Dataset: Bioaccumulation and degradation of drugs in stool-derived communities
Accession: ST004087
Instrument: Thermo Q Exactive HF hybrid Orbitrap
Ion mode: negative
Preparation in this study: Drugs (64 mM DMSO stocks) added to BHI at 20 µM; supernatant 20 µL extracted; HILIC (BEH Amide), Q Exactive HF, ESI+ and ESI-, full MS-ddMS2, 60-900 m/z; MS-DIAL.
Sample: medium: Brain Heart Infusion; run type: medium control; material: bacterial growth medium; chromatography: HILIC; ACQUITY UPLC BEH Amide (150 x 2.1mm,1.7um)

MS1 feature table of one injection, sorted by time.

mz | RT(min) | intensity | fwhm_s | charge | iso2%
79.955 | 0.35 | 2.4e5 | 1 | - | -
301.039 | 0.35 | 2.1e5 | 3 | - | -
140.985 | 0.35 | 1.9e5 | 3 | - | -
250.969 | 0.35 | 1.8e5 | 1 | - | -
339.018 | 0.35 | 1.4e5 | 1 | - | -
80.964 | 0.35 | 1.4e5 | 2 | - | -
206.996 | 0.36 | 1.4e6 | 2 | - | -
304.906 | 0.36 | 1.2e6 | 2 | - | -
410.970 | 0.36 | 9.6e5 | 2 | - | -
123.044 | 0.36 | 4.9e5 | 3 | - | -
309.044 | 0.36 | 3.1e5 | 2 | - | -
233.155 | 0.36 | 2.8e5 | 9 | - | -
345.909 | 0.36 | 2.5e5 | 2 | - | -
234.974 | 0.36 | 2.0e5 | 3 | - | -
229.054 | 0.36 | 7.5e5 | 2 | - | -
109.999 | 0.36 | 6.2e5 | 2 | - | -
392.996 | 0.36 | 5.9e5 | 1 | - | -
448.894 | 0.36 | 4.3e5 | 2 | - | -
440.033 | 0.36 | 3.0e5 | 2 | - | -
80.964 | 0.36 | 2.3e5 | 2 | - | -
339.055 | 0.36 | 1.9e5 | 2 | - | -
432.899 | 0.37 | 1.0e6 | 2 | - | -
329.914 | 0.37 | 5.8e5 | 2 | - | -
424.038 | 0.37 | 5.2e5 | 2 | - | -
194.960 | 0.37 | 4.2e5 | 2 | - | -
188.257 | 0.37 | 4.1e5 | 2 | - | -
189.718 | 0.37 | 4.0e5 | 2 | - | -
219.033 | 0.37 | 2.1e5 | 3 | - | -
165.019 | 0.37 | 1.5e5 | 5 | - | -
270.992 | 0.38 | 1.5e6 | 2 | - | -
151.039 | 0.38 | 1.1e6 | 3 | - | -
297.044 | 0.38 | 8.7e5 | 3 | - | -
155.036 | 0.38 | 1.4e6 | 3 | - | -
191.001 | 0.38 | 9.2e5 | 2 | - | -
240.981 | 0.38 | 9.2e5 | 4 | - | -
119.049 | 0.38 | 7.6e5 | 2 | - | -
89.014 | 0.38 | 5.3e5 | 2 | - | -
142.040 | 0.38 | 5.2e5 | 3 | - | -
115.029 | 0.38 | 4.8e5 | 2 | - | -
256.976 | 0.38 | 4.2e5 | 3 | - | -
